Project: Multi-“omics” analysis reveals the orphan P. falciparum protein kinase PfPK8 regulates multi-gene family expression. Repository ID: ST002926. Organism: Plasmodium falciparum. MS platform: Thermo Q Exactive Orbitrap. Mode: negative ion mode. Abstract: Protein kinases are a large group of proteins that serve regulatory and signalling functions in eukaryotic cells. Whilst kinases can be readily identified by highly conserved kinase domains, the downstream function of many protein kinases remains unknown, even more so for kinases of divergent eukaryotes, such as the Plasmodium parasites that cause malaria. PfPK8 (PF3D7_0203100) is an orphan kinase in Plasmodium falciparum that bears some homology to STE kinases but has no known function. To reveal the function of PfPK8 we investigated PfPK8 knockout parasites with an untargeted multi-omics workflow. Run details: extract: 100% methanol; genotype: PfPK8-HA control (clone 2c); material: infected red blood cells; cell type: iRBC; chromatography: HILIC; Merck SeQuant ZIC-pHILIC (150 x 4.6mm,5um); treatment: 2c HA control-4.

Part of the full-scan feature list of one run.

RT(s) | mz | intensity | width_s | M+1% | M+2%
980 | 282.107 | 1.0e5 | 11 | - | -
980 | 380.085 | 8.1e4 | 10 | - | -
980 | 456.079 | 7.3e4 | 10 | - | -
980 | 374.168 | 6.8e4 | 14 | - | -
981 | 219.563 | 7.9e4 | 12 | - | -
981 | 351.079 | 6.7e4 | 7 | - | -
981 | 627.373 | 6.3e4 | 10 | 29 | -
981 | 478.060 | 4.8e4 | 10 | - | -
982 | 197.018 | 4.8e4 | 11 | - | -
983 | 401.060 | 2.1e5 | 12 | 18 | -
983 | 166.023 | 6.6e4 | 359 | - | -
983 | 360.116 | 5.0e4 | 10 | - | -
983 | 485.135 | 4.8e4 | 12 | - | -
984 | 303.083 | 4.0e5 | 12 | 14 | -
984 | 558.004 | 8.6e4 | 11 | - | -
984 | 415.146 | 5.0e4 | 30 | - | -
985 | 460.028 | 4.3e5 | 13 | 15 | -
985 | 690.259 | 6.0e4 | 14 | 39 | -
985 | 273.002 | 5.0e4 | 12 | - | -
985 | 285.073 | 4.5e4 | 12 | - | -
986 | 112.993 | 1.7e5 | 32 | - | -
986 | 482.010 | 1.2e5 | 13 | 17 | -
987 | 319.044 | 2.7e5 | 16 | 12 | -
987 | 384.033 | 1.1e5 | 13 | 18 | -
987 | 417.020 | 8.4e4 | 13 | - | -
987 | 180.522 | 8.3e4 | 9 | - | -
987 | 394.059 | 7.5e4 | 15 | - | -
987 | 259.141 | 6.5e4 | 12 | - | -
987 | 579.985 | 6.5e4 | 13 | - | -
987 | 147.030 | 6.3e4 | 112 | - | -
988 | 764.050 | 6.5e4 | 13 | - | -
988 | 228.124 | 4.7e4 | 545 | - | -
989 | 275.089 | 4.3e5 | 12 | 15 | -
989 | 373.066 | 8.4e4 | 12 | - | -
989 | 620.017 | 5.0e4 | 14 | 28 | -
990 | 840.045 | 2.3e5 | 13 | 31 | 9
990 | 397.130 | 2.2e5 | 18 | 25 | 7
990 | 309.507 | 1.2e5 | 12 | 21 | -
990 | 269.088 | 4.5e4 | 12 | - | -
991 | 134.047 | 2.8e5 | 19 | 7 | -
991 | 439.096 | 1.4e5 | 12 | 22 | 17
991 | 178.051 | 5.0e4 | 11 | - | -
991 | 367.065 | 4.7e4 | 12 | - | -
992 | 862.026 | 6.2e4 | 14 | 34 | -
992 | 487.306 | 5.9e4 | 46 | - | -
992 | 112.998 | 4.5e4 | 21 | - | -
993 | 274.141 | 3.3e5 | 23 | 13 | -
993 | 185.567 | 8.0e4 | 11 | - | -
993 | 243.062 | 4.9e4 | 10 | - | -
994 | 357.000 | 2.8e5 | 13 | 8 | -
994 | 330.108 | 9.3e4 | 13 | - | -
994 | 394.124 | 9.1e4 | 12 | 21 | -
995 | 232.130 | 4.1e5 | 14 | 10 | -
995 | 470.118 | 3.3e5 | 12 | 19 | -
995 | 136.962 | 9.6e4 | 66 | - | -
995 | 492.101 | 7.1e4 | 12 | 24 | -
995 | 378.982 | 7.1e4 | 12 | - | -
995 | 568.095 | 6.7e4 | 10 | - | -
995 | 349.054 | 5.1e4 | 24 | - | -
995 | 282.964 | 5.1e4 | 22 | - | -
995 | 454.976 | 4.6e4 | 13 | - | -
996 | 323.147 | 7.9e4 | 12 | - | -
996 | 302.147 | 6.5e4 | 15 | - | -
996 | 632.172 | 5.1e4 | 13 | - | -
996 | 590.076 | 4.8e4 | 11 | - | -
997 | 88.988 | 7.7e4 | 14 | - | -
997 | 375.152 | 6.5e4 | 14 | - | -
997 | 289.116 | 6.3e4 | 10 | - | -
998 | 515.330 | 4.8e4 | 49 | - | -
1001 | 289.068 | 8.1e4 | 11 | - | -
1002 | 338.990 | 2.3e5 | 11 | 7 | -
1002 | 402.011 | 1.8e5 | 11 | - | -
1002 | 112.978 | 1.4e5 | 30 | - | -
1002 | 360.972 | 6.5e4 | 9 | - | -
1003 | 149.009 | 3.7e5 | 50 | 5 | -
1003 | 304.079 | 1.3e5 | 13 | - | -
1003 | 158.944 | 8.9e4 | 44 | - | -
1003 | 262.994 | 6.8e4 | 13 | - | -
1003 | 541.324 | 4.8e4 | 18 | 15 | -
1004 | 136.950 | 9.9e4 | 70 | - | -
1004 | 300.097 | 8.8e4 | 14 | - | -
1005 | 275.018 | 3.2e5 | 12 | 9 | -
1005 | 318.094 | 1.2e5 | 13 | 13 | -
1005 | 375.116 | 5.3e4 | 20 | - | -
1006 | 88.988 | 1.2e5 | 8 | - | -
1006 | 180.952 | 8.5e4 | 65 | - | -
1007 | 425.081 | 3.3e5 | 12 | 17 | 9
1007 | 288.084 | 8.0e4 | 17 | - | -
1007 | 362.121 | 4.8e4 | 12 | - | -
1007 | 458.024 | 4.7e4 | 12 | - | -
1008 | 118.952 | 1.3e5 | 71 | - | -
1008 | 436.038 | 9.1e4 | 12 | - | -
1008 | 360.049 | 8.6e4 | 13 | - | -
1008 | 523.055 | 8.1e4 | 12 | 28 | -
1009 | 744.084 | 9.3e4 | 14 | 27 | -
1010 | 88.988 | 1.2e5 | 6 | - | -
1011 | 598.211 | 6.1e4 | 12 | 37 | -
1011 | 370.054 | 5.5e4 | 10 | - | -
1012 | 275.089 | 3.3e5 | 12 | - | -
1013 | 236.024 | 9.2e4 | 11 | - | -
1014 | 243.062 | 2.4e5 | 10 | 9 | -
1014 | 381.029 | 5.2e4 | 8 | - | -
1014 | 373.057 | 4.6e4 | 9 | - | -
1015 | 283.055 | 8.9e4 | 14 | - | -
1015 | 161.046 | 6.4e4 | 86 | - | -
1015 | 263.039 | 4.8e4 | 10 | - | -
1016 | 359.040 | 2.5e5 | 11 | - | -
1016 | 299.017 | 7.0e4 | 11 | - | -
1016 | 505.161 | 6.0e4 | 13 | 30 | -
1016 | 229.083 | 5.7e4 | 13 | - | -
1017 | 483.202 | 1.1e5 | 58 | - | -
1017 | 277.035 | 1.1e5 | 11 | - | -
1017 | 112.979 | 7.8e4 | 14 | - | -
1017 | 201.038 | 6.4e4 | 11 | - | -
1018 | 262.076 | 1.0e5 | 19 | - | -
1018 | 281.005 | 8.3e4 | 10 | - | -
1018 | 526.172 | 5.9e4 | 12 | - | -
1019 | 158.082 | 5.7e4 | 619 | - | -
1019 | 378.972 | 5.3e4 | 8 | - | -
1021 | 469.185 | 8.4e4 | 47 | 26 | -
1021 | 96.966 | 7.4e4 | 13 | - | -
1021 | 315.097 | 5.9e4 | 11 | - | -
1021 | 464.984 | 5.4e4 | 12 | - | -
1021 | 507.087 | 5.0e4 | 8 | - | -
1022 | 269.039 | 1.3e5 | 12 | 11 | -
1023 | 367.006 | 8.6e4 | 9 | - | -
1023 | 112.975 | 8.5e4 | 22 | - | -
1023 | 361.100 | 5.2e4 | 13 | - | -
1024 | 217.119 | 4.3e5 | 13 | 13 | -
1025 | 393.109 | 1.1e5 | 12 | 20 | -
1025 | 304.079 | 7.7e4 | 10 | - | -
1025 | 404.044 | 6.0e4 | 52 | - | -
1026 | 112.977 | 1.6e5 | 14 | - | -
1026 | 96.963 | 9.5e4 | 5 | - | -
1026 | 777.468 | 8.3e4 | 57 | - | -
1028 | 633.126 | 3.6e5 | 14 | 30 | -
1028 | 829.070 | 1.4e5 | 14 | - | -
1028 | 112.997 | 9.9e4 | 8 | - | -
1028 | 159.066 | 6.2e4 | 627 | - | -
1029 | 305.069 | 3.4e5 | 12 | 26 | -
1029 | 731.098 | 3.2e5 | 13 | 30 | 18
1029 | 753.078 | 1.0e5 | 13 | 26 | -
1029 | 807.088 | 1.0e5 | 13 | 36 | 21
1029 | 649.098 | 9.4e4 | 13 | 34 | 24
1029 | 747.070 | 7.5e4 | 13 | 28 | -
1029 | 655.107 | 7.3e4 | 13 | - | -
1030 | 851.052 | 5.9e4 | 14 | - | -
1030 | 166.975 | 3.0e5 | 12 | 3 | -
1030 | 264.942 | 2.0e5 | 11 | - | -
1030 | 635.123 | 5.7e4 | 13 | 14 | -
1030 | 830.071 | 5.1e4 | 13 | 63 | -
1032 | 112.992 | 1.2e5 | 14 | - | -
1032 | 96.953 | 6.4e4 | 7 | - | -
1033 | 588.075 | 5.6e4 | 13 | - | -
1034 | 88.988 | 2.2e5 | 10 | - | -
1037 | 98.967 | 6.1e4 | 70 | - | -
1037 | 541.324 | 5.8e4 | 12 | 35 | -
1039 | 88.988 | 2.8e5 | 5 | - | -
1039 | 112.994 | 1.8e5 | 7 | - | -
1039 | 96.976 | 4.8e4 | 10 | - | -
1041 | 173.009 | 3.7e5 | 12 | 8 | -
1041 | 482.961 | 8.6e4 | 31 | - | -
1041 | 186.965 | 6.2e4 | 21 | - | -
1043 | 129.019 | 9.8e4 | 15 | - | -
1043 | 314.895 | 8.3e4 | 39 | - | -
1043 | 232.893 | 5.2e4 | 96 | - | -
1044 | 216.919 | 3.4e5 | 106 | - | -
1046 | 112.994 | 1.6e5 | 7 | - | -
1047 | 254.865 | 4.5e4 | 29 | - | -
1048 | 134.916 | 1.2e5 | 61 | - | -
1048 | 98.964 | 4.7e4 | 7 | - | -
1049 | 138.971 | 2.0e5 | 14 | - | -
1049 | 136.940 | 1.4e5 | 44 | - | -
1049 | 96.952 | 9.4e4 | 15 | - | -
1049 | 308.047 | 7.5e4 | 19 | - | -
1049 | 194.904 | 7.2e4 | 8 | - | -
1050 | 232.883 | 2.9e5 | 17 | - | -
1050 | 336.857 | 2.5e5 | 11 | - | -
1050 | 388.935 | 1.2e5 | 9 | - | -
1050 | 195.926 | 1.2e5 | 12 | - | -
1050 | 158.935 | 1.2e5 | 282 | - | -
1050 | 238.890 | 1.1e5 | 23 | - | -
1050 | 180.943 | 7.3e4 | 27 | - | -
1050 | 434.831 | 6.9e4 | 16 | - | -
1050 | 330.844 | 5.4e4 | 8 | - | -
1050 | 143.071 | 5.2e4 | 615 | - | -
1051 | 314.877 | 2.8e5 | 11 | - | -
1051 | 290.968 | 2.3e5 | 11 | 5 | -
1051 | 218.905 | 1.6e5 | 15 | - | -
1051 | 196.932 | 1.6e5 | 12 | - | -
1051 | 174.937 | 8.6e4 | 20 | - | -
1051 | 412.843 | 8.1e4 | 11 | - | -
1051 | 176.917 | 6.6e4 | 11 | - | -
1052 | 152.918 | 9.0e4 | 32 | - | -
1052 | 330.853 | 6.3e4 | 13 | - | -
1053 | 352.832 | 8.6e4 | 12 | - | -
1053 | 154.966 | 8.4e4 | 68 | - | -
1053 | 456.808 | 7.4e4 | 11 | - | -
1053 | 314.863 | 6.6e4 | 11 | 29 | -
1053 | 450.799 | 5.8e4 | 5 | - | -
1053 | 472.782 | 5.6e4 | 13 | - | -
1053 | 136.953 | 4.6e4 | 21 | - | -
1054 | 89.024 | 1.6e5 | 19 | - | -
1054 | 112.979 | 1.0e5 | 15 | - | -
1055 | 97.959 | 5.0e4 | 20 | - | -
1057 | 443.183 | 5.7e4 | 15 | - | -
1057 | 174.909 | 5.2e4 | 235 | - | -
1058 | 345.214 | 2.2e5 | 15 | 20 | -
1059 | 288.987 | 2.0e5 | 12 | 10 | -
1060 | 452.029 | 8.4e4 | 11 | - | -
1061 | 112.977 | 1.6e5 | 9 | - | -
1061 | 310.968 | 7.8e4 | 11 | - | -
1062 | 112.996 | 8.7e4 | 9 | - | -
1062 | 212.989 | 4.8e4 | 13 | - | -
1063 | 111.009 | 1.4e5 | 13 | - | -
1063 | 474.011 | 1.2e5 | 10 | - | -
1063 | 213.001 | 7.7e4 | 14 | - | -
1063 | 176.527 | 4.8e4 | 10 | - | -
1064 | 376.044 | 1.1e5 | 10 | - | -
1064 | 87.008 | 6.3e4 | 10 | - | -
1068 | 112.994 | 1.7e5 | 7 | - | -
1068 | 191.038 | 8.7e4 | 9 | - | -
1069 | 314.895 | 5.6e4 | 62 | - | -
1069 | 702.039 | 5.3e4 | 13 | - | -
1070 | 604.070 | 3.3e5 | 13 | 21 | -
1070 | 203.104 | 2.2e5 | 11 | 9 | -
1072 | 112.992 | 1.1e5 | 10 | - | -
1072 | 474.195 | 5.2e4 | 11 | 26 | -
1073 | 317.147 | 7.3e4 | 13 | - | -
1074 | 88.988 | 1.2e5 | 6 | - | -
1075 | 462.067 | 2.8e5 | 14 | 19 | 5
1075 | 304.079 | 1.5e5 | 11 | 10 | -
1075 | 112.978 | 1.4e5 | 14 | - | -
1075 | 112.996 | 1.0e5 | 6 | - | -
1075 | 484.048 | 4.8e4 | 13 | - | -
1076 | 230.530 | 8.2e4 | 15 | - | -
1076 | 402.046 | 7.0e4 | 10 | - | -
1076 | 560.037 | 6.1e4 | 13 | 13 | -
1077 | 88.988 | 1.2e5 | 15 | - | -
1078 | 277.141 | 6.3e4 | 48 | - | -
1079 | 112.974 | 7.1e4 | 4 | - | -
1079 | 541.324 | 4.6e4 | 66 | - | -
1080 | 180.952 | 6.7e4 | 171 | - | -
1084 | 260.125 | 7.0e4 | 14 | - | -
1086 | 112.997 | 9.4e4 | 4 | - | -
1086 | 444.070 | 7.1e4 | 12 | 22 | -
1086 | 520.056 | 6.4e4 | 13 | - | -
1086 | 542.040 | 4.6e4 | 12 | - | -
1087 | 98.967 | 7.1e4 | 4 | - | -
1089 | 464.098 | 6.6e4 | 11 | - | -
1090 | 112.977 | 1.6e5 | 12 | - | -
1090 | 112.992 | 9.6e4 | 10 | - | -
1090 | 98.967 | 6.0e4 | 19 | - | -
1094 | 112.994 | 1.8e5 | 7 | - | -
1094 | 302.147 | 1.3e5 | 12 | - | -
1094 | 88.988 | 8.8e4 | 15 | - | -
1094 | 112.979 | 8.5e4 | 4 | - | -
1096 | 89.024 | 1.6e5 | 24 | - | -
1096 | 274.141 | 1.3e5 | 12 | 11 | -
1098 | 390.115 | 8.2e4 | 14 | 21 | -
1099 | 216.928 | 1.0e5 | 112 | - | -
1102 | 320.978 | 1.8e5 | 11 | - | -
1104 | 376.100 | 5.1e4 | 15 | - | -
1105 | 504.158 | 5.5e4 | 13 | 29 | -
1109 | 100.986 | 2.8e5 | 144 | - | -
1109 | 112.978 | 1.3e5 | 14 | - | -
1109 | 112.992 | 8.2e4 | 7 | - | -
1109 | 112.997 | 7.1e4 | 9 | - | -
1109 | 238.901 | 6.6e4 | 124 | - | -
1113 | 579.027 | 5.3e4 | 12 | - | -
1115 | 89.024 | 1.4e5 | 18 | - | -
1116 | 103.015 | 7.7e4 | 616 | - | -
1116 | 152.927 | 7.3e4 | 295 | - | -
1123 | 112.977 | 1.4e5 | 8 | - | -
1124 | 98.967 | 5.9e4 | 14 | - | -
1130 | 112.997 | 6.2e4 | 4 | - | -
1130 | 98.967 | 5.2e4 | 7 | - | -
1131 | 640.379 | 7.2e4 | 27 | - | -
1132 | 174.918 | 4.8e4 | 196 | - | -
1133 | 226.165 | 9.2e4 | 323 | 21 | -
1133 | 136.962 | 8.7e4 | 207 | - | -
1134 | 112.994 | 1.5e5 | 14 | - | -
1134 | 112.979 | 1.1e5 | 13 | - | -
1143 | 158.944 | 1.2e5 | 198 | - | -
1143 | 98.967 | 6.1e4 | 13 | - | -
1144 | 89.024 | 1.5e5 | 22 | - | -
1145 | 213.161 | 1.2e5 | 222 | 14 | -
1145 | 88.988 | 6.3e4 | 153 | - | -
1145 | 797.450 | 4.7e4 | 209 | - | -
1149 | 112.977 | 1.6e5 | 4 | - | -
1152 | 89.024 | 1.4e5 | 8 | - | -
1154 | 98.967 | 5.7e4 | 10 | - | -
1157 | 90.971 | 1.1e5 | 104 | - | -
1160 | 112.977 | 1.1e5 | 13 | - | -
1163 | 90.971 | 1.1e5 | 6 | - | -
1163 | 98.967 | 5.6e4 | 7 | - | -
1164 | 112.999 | 5.0e4 | 15 | - | -
1169 | 116.960 | 1.5e5 | 305 | - | -
1170 | 320.062 | 1.1e5 | 12 | 13 | -
1172 | 229.156 | 4.6e4 | 211 | - | -
1175 | 89.024 | 1.6e5 | 32 | - | -
1175 | 241.156 | 1.5e5 | 211 | - | -
1175 | 112.993 | 1.4e5 | 20 | - | -
1175 | 112.994 | 1.1e5 | 8 | - | -
1175 | 112.975 | 1.0e5 | 4 | - | -
1176 | 144.067 | 1.1e5 | 538 | 5 | -
1176 | 741.500 | 8.3e4 | 188 | - | -
1176 | 179.056 | 7.1e4 | 252 | - | -
1177 | 453.335 | 6.3e4 | 142 | - | -
1178 | 193.072 | 5.1e4 | 524 | - | -
1179 | 399.250 | 1.1e5 | 195 | 24 | -
1179 | 369.251 | 8.2e4 | 194 | - | -
1181 | 487.306 | 3.0e5 | 138 | 26 | 38
1182 | 112.977 | 1.6e5 | 8 | - | -
1182 | 370.234 | 8.8e4 | 220 | 15 | -
1182 | 98.967 | 4.7e4 | 4 | - | -
1183 | 112.996 | 6.7e4 | 7 | - | -
1185 | 452.332 | 3.3e5 | 172 | - | -
1186 | 515.329 | 1.5e5 | 163 | - | -
1186 | 143.083 | 1.4e5 | 258 | 9 | -
1188 | 100.985 | 3.3e5 | 80 | - | -
1188 | 112.979 | 8.6e4 | 7 | - | -
1188 | 98.967 | 6.4e4 | 7 | - | -
1188 | 242.140 | 5.4e4 | 325 | - | -
1190 | 740.498 | 2.5e5 | 202 | - | -
1190 | 112.994 | 1.6e5 | 11 | - | -
1190 | 679.503 | 5.3e4 | 196 | - | -
1191 | 714.477 | 4.8e4 | 85 | - | -
1195 | 473.312 | 6.2e4 | 177 | - | -
1195 | 98.967 | 5.7e4 | 5 | - | -
1196 | 122.968 | 1.3e5 | 265 | - | -
1196 | 112.977 | 1.3e5 | 15 | - | -
1197 | 112.994 | 1.1e5 | 15 | - | -
1197 | 140.978 | 7.6e4 | 266 | - | -
1198 | 112.979 | 1.0e5 | 6 | - | -
1199 | 303.090 | 5.8e4 | 33 | - | -
1199 | 294.179 | 5.4e4 | 324 | - | -
1200 | 101.061 | 8.4e4 | 324 | - | -
1201 | 281.108 | 2.7e5 | 38 | - | -
1204 | 112.979 | 9.6e4 | 8 | - | -
1204 | 166.957 | 4.6e4 | 175 | - | -
1205 | 224.916 | 5.8e4 | 179 | - | -
1206 | 263.097 | 1.5e5 | 36 | - | -
1208 | 112.977 | 1.5e5 | 14 | - | -
1209 | 98.967 | 5.0e4 | 8 | - | -
1211 | 112.996 | 1.1e5 | 11 | - | -
1212 | 204.913 | 7.5e4 | 263 | - | -
1213 | 699.477 | 4.7e4 | 157 | - | -
1214 | 188.939 | 8.6e4 | 180 | - | -
1215 | 713.474 | 8.5e4 | 151 | - | -
1217 | 98.967 | 6.5e4 | 10 | - | -
1219 | 112.994 | 1.3e5 | 15 | - | -
1221 | 184.968 | 9.2e4 | 266 | - | -
1222 | 112.993 | 1.5e5 | 36 | - | -
1222 | 112.975 | 9.1e4 | 7 | - | -
1223 | 138.942 | 5.7e4 | 183 | - | -
1233 | 206.950 | 5.2e4 | 160 | - | -
1234 | 112.979 | 7.8e4 | 17 | - | -
1235 | 98.967 | 5.5e4 | 17 | - | -
1237 | 112.977 | 1.5e5 | 15 | - | -
1238 | 196.976 | 8.4e4 | 12 | - | -
1246 | 98.967 | 5.2e4 | 5 | - | -
1249 | 160.949 | 8.5e4 | 306 | - | -
1253 | 112.977 | 1.3e5 | 18 | - | -
1253 | 112.997 | 6.0e4 | 15 | - | -
1259 | 112.994 | 1.6e5 | 32 | - | -
1264 | 308.155 | 8.4e4 | 34 | 20 | -
1264 | 98.967 | 5.8e4 | 7 | - | -
1267 | 405.126 | 5.6e4 | 30 | - | -
1270 | 112.977 | 1.4e5 | 22 | - | -
1270 | 136.949 | 1.0e5 | 292 | 17 | -
1271 | 239.102 | 7.0e4 | 32 | - | -
1274 | 201.136 | 1.0e5 | 14 | 11 | -
1275 | 98.967 | 5.1e4 | 6 | - | -
1276 | 238.891 | 2.8e5 | 11 | - | -
1276 | 260.872 | 5.4e4 | 12 | - | -
1279 | 116.929 | 7.3e4 | 125 | - | -
1280 | 98.967 | 4.6e4 | 5 | - | -
1288 | 128.072 | 9.5e4 | 12 | - | -
1288 | 187.145 | 8.5e4 | 10 | - | -
1289 | 249.146 | 2.3e5 | 12 | 15 | -
1292 | 112.994 | 1.5e5 | 14 | - | -
1305 | 132.984 | 6.1e4 | 86 | - | -
1306 | 90.971 | 1.8e5 | 7 | - | -
1306 | 180.958 | 8.9e4 | 158 | - | -
1307 | 156.944 | 1.6e5 | 172 | - | -
1307 | 112.977 | 1.6e5 | 18 | - | -
1307 | 222.915 | 7.3e4 | 195 | - | -
1308 | 89.024 | 1.8e5 | 33 | - | -
1308 | 98.967 | 5.0e4 | 16 | - | -
1309 | 176.942 | 7.9e4 | 268 | 19 | -
1311 | 90.971 | 1.9e5 | 9 | - | -
1319 | 112.993 | 1.2e5 | 25 | - | -
1320 | 158.976 | 5.0e4 | 153 | - | -
1321 | 131.083 | 1.5e5 | 14 | 8 | -
1321 | 189.073 | 1.0e5 | 12 | 15 | 17
1322 | 96.960 | 3.7e5 | 34 | - | -
1322 | 112.977 | 1.6e5 | 9 | - | -
1324 | 90.971 | 1.7e5 | 4 | - | -
1329 | 112.977 | 1.3e5 | 10 | - | -
